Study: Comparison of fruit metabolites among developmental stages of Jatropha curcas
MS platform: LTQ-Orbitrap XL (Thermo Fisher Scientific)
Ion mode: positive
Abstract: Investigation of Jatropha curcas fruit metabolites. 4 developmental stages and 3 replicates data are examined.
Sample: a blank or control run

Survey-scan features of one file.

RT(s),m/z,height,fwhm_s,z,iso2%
1334,1080.886,2.0e4,96,-,-
1336,460.275,4.1e4,12,-,-
1336,282.167,1.9e4,29,-,-
1338,141.091,4.4e4,316,-,-
1339,305.243,1.7e4,33,-,-
1339,233.098,1.6e4,110,-,-
1343,363.179,3.1e4,25,-,-
1343,381.188,1.7e4,19,-,-
1345,235.191,2.0e4,40,-,-
1345,558.919,1.8e4,42,-,-
1345,570.324,1.7e4,64,-,-
1347,696.437,4.2e4,8,-,-
1347,1121.732,2.1e4,40,-,-
1347,346.222,1.8e4,85,-,-
1347,196.091,1.7e4,29,-,-
1347,241.125,1.6e4,27,-,-
1349,411.951,2.9e4,19,-,-
1349,371.206,1.9e4,15,-,-
1349,535.604,1.7e4,37,-,-
1349,334.222,1.7e4,110,-,-
1351,261.093,3.6e4,210,-,-
1351,534.291,2.7e4,11,-,-
1351,265.068,2.4e4,239,-,-
1351,215.128,2.2e4,180,-,-
1351,294.191,1.9e4,62,-,-
1351,553.929,1.7e4,13,-,-
1353,883.229,7.1e4,8,1,-
1353,900.256,6.4e4,10,1,-
1353,609.181,2.3e4,10,-,-
1353,419.191,2.0e4,33,-,-
1357,175.096,1.7e4,69,-,-
1357,1080.550,1.7e4,13,-,-
1359,363.178,2.6e4,10,-,-
1361,235.186,5.7e4,44,-,-
1361,563.933,1.9e4,33,-,-
1361,626.279,1.9e4,119,-,-
1363,579.270,1.8e4,79,-,-
1364,212.164,3.1e4,23,-,-
1364,759.102,1.7e4,8,-,-
1364,1132.738,1.6e4,131,-,-
1366,314.232,2.9e4,8,-,-
1366,261.089,2.0e4,254,-,-
1366,307.989,2.0e4,39,-,-
1366,102.093,1.8e4,19,-,-
1368,504.301,3.9e4,8,-,-
1368,201.112,2.8e4,52,-,-
1368,454.346,2.3e4,42,-,-
1370,432.262,3.3e4,8,-,-
1370,283.227,2.1e4,170,-,-
1372,475.325,2.1e4,40,-,-
1372,274.165,2.1e4,35,-,-
1374,498.401,4.6e4,31,1,-
1374,363.178,3.2e4,10,-,-
1376,334.204,2.0e4,256,-,-
1376,282.251,1.8e4,54,-,-
1376,381.186,1.7e4,12,-,-
1378,558.585,2.5e4,87,-,-
1378,187.096,1.7e4,21,-,-
1380,292.152,3.2e4,325,-,-
1382,172.133,4.1e4,108,-,-
1382,556.941,2.0e4,43,-,-
1382,340.162,1.8e4,19,-,-
1384,540.244,5.5e4,8,-,-
1384,331.154,3.5e4,8,-,-
1384,415.699,1.8e4,13,-,-
1386,363.179,3.3e4,19,-,-
1386,381.189,2.4e4,44,-,-
1386,1080.886,1.9e4,41,-,-
1386,570.325,1.9e4,97,-,-
1386,552.355,1.8e4,37,-,-
1388,235.191,2.0e4,66,-,-
1388,542.169,2.0e4,8,-,-
1388,611.160,1.9e4,23,-,-
1388,382.206,1.7e4,50,-,-
1390,245.120,4.2e4,97,-,-
1390,270.251,1.7e4,163,-,-
1391,209.154,6.4e4,21,-,-
1391,264.162,3.2e4,77,-,-
1393,510.233,7.4e4,10,-,-
1393,247.136,6.3e4,47,-,-
1393,252.189,3.5e4,53,-,-
1393,448.272,2.8e4,31,-,-
1395,553.261,4.7e4,25,-,-
1395,378.044,2.5e4,66,-,-
1395,382.210,2.5e4,60,-,-
1395,249.169,2.1e4,42,-,-
1395,217.191,1.7e4,37,-,-
1395,348.220,1.6e4,84,-,-
1397,401.159,4.7e4,8,-,-
1397,609.181,4.7e4,10,-,-
1397,476.288,4.3e4,8,-,-
1397,419.170,3.6e4,8,-,-
1397,463.123,3.4e4,14,-,-
1397,565.155,2.7e4,14,-,-
1397,548.327,2.1e4,8,-,-
1399,296.243,4.4e4,49,-,-
1399,230.129,1.7e4,99,-,-
1399,289.043,1.6e4,74,-,-
1401,235.175,5.0e4,37,-,-
1401,280.157,3.6e4,39,-,-
1401,381.189,2.5e4,21,-,-
1401,512.158,2.4e4,14,-,-
1401,355.117,2.4e4,10,-,-
1401,268.212,2.1e4,82,-,-
1401,423.275,2.1e4,8,-,-
1401,558.920,2.0e4,29,-,-
1401,288.084,1.6e4,8,-,-
1403,250.105,5.5e4,283,-,-
1403,282.173,2.5e4,27,-,-
1403,495.132,2.5e4,12,-,-
1405,469.110,2.2e4,8,-,-
1409,554.223,4.0e4,8,-,-
1409,239.091,1.9e4,10,-,-
1409,541.948,1.8e4,14,-,-
1411,363.178,3.8e4,30,-,-
1413,219.086,3.4e4,12,-,-
1413,617.147,2.6e4,20,-,-
1413,577.170,2.3e4,10,-,-
1413,237.073,1.9e4,141,-,-
1413,125.096,1.9e4,56,-,-
1415,599.137,6.1e4,12,1,-
1415,1153.303,4.9e4,8,-,-
1415,328.568,3.9e4,16,-,-
1415,749.205,2.9e4,18,-,-
1415,1098.489,2.6e4,10,2,-
1415,235.188,2.1e4,33,-,-
1415,385.204,1.7e4,121,-,-
1417,386.254,3.9e4,10,-,-
1417,689.207,2.8e4,8,-,-
1419,273.167,5.7e4,37,-,-
1421,340.162,2.4e4,43,-,-
1421,597.962,1.9e4,47,-,-
1423,371.206,5.7e4,12,-,-
1423,520.314,3.3e4,8,-,-
1423,277.146,2.8e4,89,-,-
1425,381.189,2.4e4,14,-,-
1425,320.084,2.2e4,12,-,-
1425,388.233,2.0e4,12,-,-
1425,470.357,1.8e4,29,-,-
1427,214.152,1.7e4,33,-,-
1427,280.157,1.6e4,8,-,-
1429,245.138,2.4e4,12,-,-
1429,382.208,2.0e4,39,-,-
1429,280.175,1.8e4,12,-,-
1431,363.178,3.3e4,21,-,-
1431,233.120,3.3e4,39,-,-
1431,380.042,2.3e4,43,-,-
1431,340.161,2.2e4,17,-,-
1431,381.189,1.8e4,10,-,-
1433,291.162,1.7e4,31,-,-
1433,294.191,1.6e4,44,-,-
1435,288.084,1.8e4,33,-,-
1437,441.264,3.2e4,112,-,-
1437,357.170,3.1e4,91,-,-
1437,309.988,1.9e4,19,-,-
1438,110.020,5.0e4,176,-,-
1438,278.178,4.9e4,76,-,-
1438,425.086,2.5e4,23,-,-
1438,295.211,2.2e4,25,-,-
1440,546.613,3.3e4,10,-,-
1440,304.175,1.9e4,29,-,-
1442,481.400,6.2e4,8,1,-
1442,197.117,5.7e4,48,-,-
1442,250.147,3.2e4,33,-,-
1442,419.191,2.5e4,19,-,-
1444,235.175,4.0e4,54,-,-
1444,235.187,3.9e4,25,-,-
1444,252.046,1.7e4,55,-,-
1446,366.176,3.3e4,15,-,-
1446,381.187,2.8e4,40,-,-
1446,262.085,2.7e4,40,-,-
1446,598.297,1.9e4,40,-,-
1446,835.410,1.7e4,52,-,-
1446,322.151,1.7e4,132,-,-
1448,294.147,3.3e4,155,-,-
1448,535.603,2.0e4,12,-,-
1448,119.107,1.7e4,56,-,-
1452,399.217,7.4e4,124,-,-
1452,553.930,2.9e4,10,-,-
1452,279.180,2.3e4,27,-,-
1452,552.355,2.0e4,87,-,-
1452,272.185,1.9e4,145,-,-
1452,303.162,1.8e4,23,-,-
1454,689.208,2.1e4,8,-,-
1454,415.699,2.0e4,29,-,-
1454,393.170,1.9e4,58,-,-
1454,225.112,1.9e4,36,-,-
1454,243.159,1.8e4,130,-,-
1454,129.091,1.8e4,54,-,-
1456,363.179,3.8e4,33,-,-
1456,238.165,2.3e4,56,-,-
1458,340.248,5.6e4,10,-,-
1458,245.988,2.3e4,178,-,-
1458,186.120,1.6e4,109,-,-
1460,245.157,5.6e4,134,-,-
1460,367.155,3.1e4,104,-,-
1460,241.125,2.9e4,71,-,-
1460,278.100,2.4e4,60,-,-
1460,253.121,2.3e4,42,-,-
1460,364.172,2.1e4,124,-,-
1460,266.196,2.0e4,81,-,-
1460,184.112,1.8e4,68,-,-
1461,349.144,6.2e4,114,-,-
1461,150.551,2.2e4,23,-,-
1461,382.210,2.2e4,27,-,-
1461,215.164,1.8e4,56,-,-
1463,409.201,2.5e4,85,-,-
1463,556.607,1.8e4,44,3,-
1467,252.100,4.2e4,42,-,-
1467,221.138,2.7e4,31,-,-
1467,386.253,2.2e4,23,-,-
1469,265.252,1.8e4,247,-,-
1469,111.117,1.7e4,35,-,-
1469,131.070,1.7e4,91,-,-
1471,213.167,2.0e4,325,-,-
1471,380.042,1.9e4,55,-,-
1473,235.175,4.8e4,31,-,-
1473,277.128,4.4e4,19,-,-
1473,322.186,4.1e4,23,-,-
1473,558.585,2.0e4,77,-,-
1473,322.151,1.9e4,25,-,-
1473,446.257,1.8e4,19,-,-
1473,289.043,1.7e4,46,-,-
1475,476.249,4.0e4,13,-,-
1475,188.118,3.4e4,78,-,-
1475,310.259,2.1e4,21,-,-
1475,328.248,2.1e4,21,-,-
1475,288.084,2.0e4,63,-,-
1475,307.989,1.8e4,25,-,-
1475,187.169,1.6e4,15,-,-
1475,118.069,1.6e4,50,-,-
1479,247.058,3.2e4,71,-,-
1479,212.164,2.1e4,11,-,-
1479,244.144,1.9e4,95,-,-
1481,235.169,4.0e4,25,-,-
1481,287.183,2.5e4,23,-,-
1481,237.073,1.8e4,68,-,-
1482,477.103,2.2e4,10,-,-
1482,257.175,1.7e4,15,-,-
1482,433.102,1.7e4,21,-,-
1484,222.152,2.8e4,61,-,-
1484,348.220,2.2e4,50,-,-
1484,188.114,2.0e4,118,-,-
1484,451.113,1.9e4,51,-,-
1486,546.612,2.4e4,87,-,-
1486,189.112,1.7e4,67,-,-
1486,243.122,1.7e4,42,-,-
1488,306.209,4.4e4,130,-,-
1488,419.191,3.3e4,40,-,-
1488,352.339,2.2e4,172,-,-
1488,288.180,1.9e4,109,-,-
1490,285.151,2.2e4,317,-,-
1490,418.225,1.7e4,44,-,-
1494,235.176,3.0e4,12,-,-
1494,535.604,1.6e4,62,-,-
1496,556.941,2.4e4,31,-,-
1498,145.122,2.4e4,23,-,-
1500,127.112,2.5e4,36,-,-
1500,570.325,2.5e4,9,-,-
1500,109.101,2.3e4,36,-,-
1500,215.127,1.7e4,19,-,-
1502,535.270,3.2e4,17,-,-
1502,113.964,2.6e4,97,-,-
1502,307.990,1.8e4,23,-,-
1502,470.357,1.7e4,48,-,-
1503,433.104,3.2e4,17,-,-
1503,332.243,2.8e4,28,-,-
1503,1025.460,2.1e4,53,-,-
1503,553.929,1.7e4,13,-,-
1503,570.340,1.7e4,38,-,-
1505,251.164,2.5e4,32,-,-
1507,352.233,1.9e4,31,-,-
1507,575.139,1.9e4,15,-,-
1507,1141.658,1.7e4,111,-,-
1511,235.175,5.5e4,67,-,-
1511,433.104,4.5e4,7,-,-
1511,579.170,2.0e4,9,-,-
1511,215.127,1.8e4,9,-,-
1511,285.279,1.6e4,141,-,-
1513,231.159,1.9e4,63,-,-
1513,269.175,1.8e4,68,-,-
1515,332.207,2.3e4,45,-,-
1515,386.253,1.9e4,63,-,-
1515,1025.962,1.8e4,22,2,-
1515,261.089,1.7e4,19,-,-
1515,200.136,1.7e4,122,-,-
1518,558.585,1.9e4,17,-,-
1520,274.165,1.9e4,119,-,-
1520,215.127,1.8e4,11,-,-
1520,318.227,1.7e4,34,-,-
1522,415.448,3.7e4,26,-,-
1522,445.113,3.2e4,67,1,-
1522,102.093,2.6e4,13,-,-
1522,198.937,2.2e4,26,-,-
1522,375.256,2.0e4,100,-,-
1522,235.191,1.8e4,125,-,-
1524,258.243,1.8e4,54,-,-
1526,208.191,2.5e4,78,-,-
1526,1080.553,2.0e4,37,-,-
1526,299.258,1.6e4,19,-,-
1528,244.154,1.8e4,288,-,-
1528,316.212,1.7e4,144,-,-
1528,404.319,1.7e4,30,-,-
1528,758.222,1.6e4,22,-,-
1530,235.176,5.6e4,22,-,-
1530,575.139,3.6e4,10,1,-
1532,263.185,3.0e4,19,-,-
1532,245.175,1.8e4,28,-,-
1532,328.284,1.6e4,78,-,-
1532,215.127,1.6e4,11,-,-
1533,304.212,3.2e4,13,-,-
1533,447.128,2.2e4,9,-,-
1533,579.270,1.9e4,161,-,-
1533,262.165,1.8e4,141,-,-
1533,427.378,1.7e4,11,-,-
1535,290.196,2.7e4,80,-,-
1539,235.169,4.1e4,27,-,-
1541,420.241,1.9e4,57,-,-
1543,1026.468,4.9e4,11,2,-
1543,258.170,3.4e4,22,-,-
1543,280.212,3.3e4,29,-,-
1543,302.232,2.5e4,89,-,-
1543,889.177,2.5e4,7,-,-
1543,812.920,2.4e4,63,-,-
1543,528.058,1.9e4,7,-,-
1543,215.127,1.8e4,12,-,-
1543,198.938,1.8e4,18,-,-
1543,271.226,1.7e4,18,-,-
1544,291.162,2.5e4,145,-,-
1544,556.607,2.4e4,14,-,-
1544,294.264,2.4e4,315,-,-
1544,418.298,2.3e4,29,-,-
1544,1104.705,2.1e4,60,-,-
1544,461.144,2.0e4,7,-,-
1544,235.192,2.0e4,71,-,-
1544,188.725,1.7e4,172,-,-
1546,237.187,6.0e4,259,-,-
1546,558.920,1.9e4,51,-,-
1546,183.174,1.8e4,85,-,-
1548,259.136,5.0e4,88,-,-
1548,294.173,3.3e4,33,-,-
1548,179.013,1.8e4,208,-,-
1548,215.110,1.7e4,77,-,-
1550,111.117,1.7e4,223,-,-
1551,235.154,3.4e4,43,-,-
1553,435.119,2.9e4,8,-,-
1553,235.192,2.1e4,38,-,-
1553,425.196,2.1e4,25,-,-
1555,107.070,6.2e4,143,-,-
1555,180.159,5.9e4,18,-,-
1555,598.298,5.8e4,15,1,-
1555,385.204,2.0e4,94,-,-
1555,215.127,2.0e4,36,-,-
1557,594.303,2.8e4,34,-,-
1557,302.196,2.5e4,94,-,-
1557,504.316,2.1e4,8,-,-
1559,362.236,1.8e4,67,-,-
1559,318.191,1.7e4,27,-,-
1561,411.700,4.0e4,11,-,-
1563,235.174,4.7e4,27,-,-
1563,367.193,2.3e4,125,-,-
1563,568.288,2.0e4,27,-,-
1563,184.112,1.9e4,104,-,-
1564,380.042,2.0e4,67,-,-
1564,307.990,1.9e4,49,-,-
1564,563.933,1.9e4,75,-,-
1568,224.190,3.7e4,12,-,-
1568,1080.887,2.2e4,16,-,-
1570,282.221,2.9e4,63,-,-
1570,252.212,1.9e4,16,-,-
1575,207.154,6.7e4,37,-,-
1575,199.115,5.0e4,124,-,-
1575,226.190,3.3e4,46,-,-
1575,225.148,3.3e4,392,-,-
1577,331.209,2.3e4,35,-,-
1577,626.279,1.7e4,73,-,-
1579,239.204,4.8e4,44,-,-
1579,207.168,2.5e4,25,-,-
1579,207.169,2.4e4,37,-,-
1579,207.149,2.2e4,19,-,-
1579,354.285,2.1e4,30,-,-
1579,281.251,1.9e4,32,-,-
1579,418.298,1.8e4,16,-,-
1579,224.196,1.7e4,39,-,-
1580,277.122,1.9e4,39,-,-
1582,447.092,2.3e4,111,-,-
1582,294.227,2.0e4,59,-,-
1584,145.122,7.2e4,46,-,-
1584,224.190,4.8e4,37,-,-
1584,224.180,4.2e4,26,-,-
1584,252.223,2.1e4,37,-,-
1584,207.150,1.8e4,27,-,-
1586,207.155,7.1e4,39,-,-
1586,224.181,4.7e4,41,-,-
1586,299.167,2.7e4,67,-,-
1586,433.099,2.2e4,9,-,-
1586,252.210,2.0e4,37,-,-
1587,326.254,6.6e4,26,-,-
1587,1026.468,3.1e4,10,2,-
1587,198.939,3.0e4,50,-,-
